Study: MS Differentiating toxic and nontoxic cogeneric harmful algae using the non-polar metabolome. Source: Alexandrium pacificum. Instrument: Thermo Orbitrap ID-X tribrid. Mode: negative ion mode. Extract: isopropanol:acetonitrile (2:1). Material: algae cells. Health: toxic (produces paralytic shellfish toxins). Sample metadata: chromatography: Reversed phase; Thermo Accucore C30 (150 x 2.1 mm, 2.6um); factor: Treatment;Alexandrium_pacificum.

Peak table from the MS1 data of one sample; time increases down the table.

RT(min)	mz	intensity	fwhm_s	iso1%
0.96	533.199	2.0e5	6	-
0.96	412.242	1.8e5	12	-
0.96	731.441	1.8e5	6	-
0.96	500.259	1.6e5	5	-
0.96	459.162	1.5e5	4	-
0.97	441.250	5.9e5	15	-
0.97	387.185	3.4e5	6	-
0.97	613.322	2.8e5	13	-
0.97	417.249	2.6e5	12	-
0.97	643.333	2.5e5	11	-
0.97	267.161	2.4e5	6	-
0.97	627.338	2.2e5	15	-
0.97	601.359	1.8e5	26	-
0.98	469.281	5.4e5	24	-
0.98	541.267	3.5e5	12	-
0.98	732.435	3.3e5	9	-
0.98	314.206	2.6e5	6	-
0.98	451.234	2.0e5	10	-
0.98	619.333	1.4e5	3	-
0.99	399.239	9.4e5	15	24
0.99	411.239	6.1e5	19	-
0.99	371.244	5.7e5	20	-
0.99	387.239	2.8e5	14	-
0.99	657.349	2.5e5	11	-
0.99	356.216	2.1e5	7	-
0.99	244.164	1.6e5	4	-
0.99	305.176	1.5e5	7	-
1.00	213.056	6.7e5	6	-
1.00	683.429	6.6e5	12	-
1.00	455.266	6.1e5	20	-
1.00	281.176	4.8e5	8	-
1.00	497.276	4.8e5	13	-
1.00	381.228	4.2e5	15	-
1.00	589.334	3.8e5	6	-
1.00	543.319	3.4e5	25	-
1.00	235.134	2.0e5	7	-
1.00	639.338	1.8e5	12	-
1.00	462.964	1.6e5	4	-
1.00	561.328	1.4e5	4	-
1.01	499.292	5.0e5	23	-
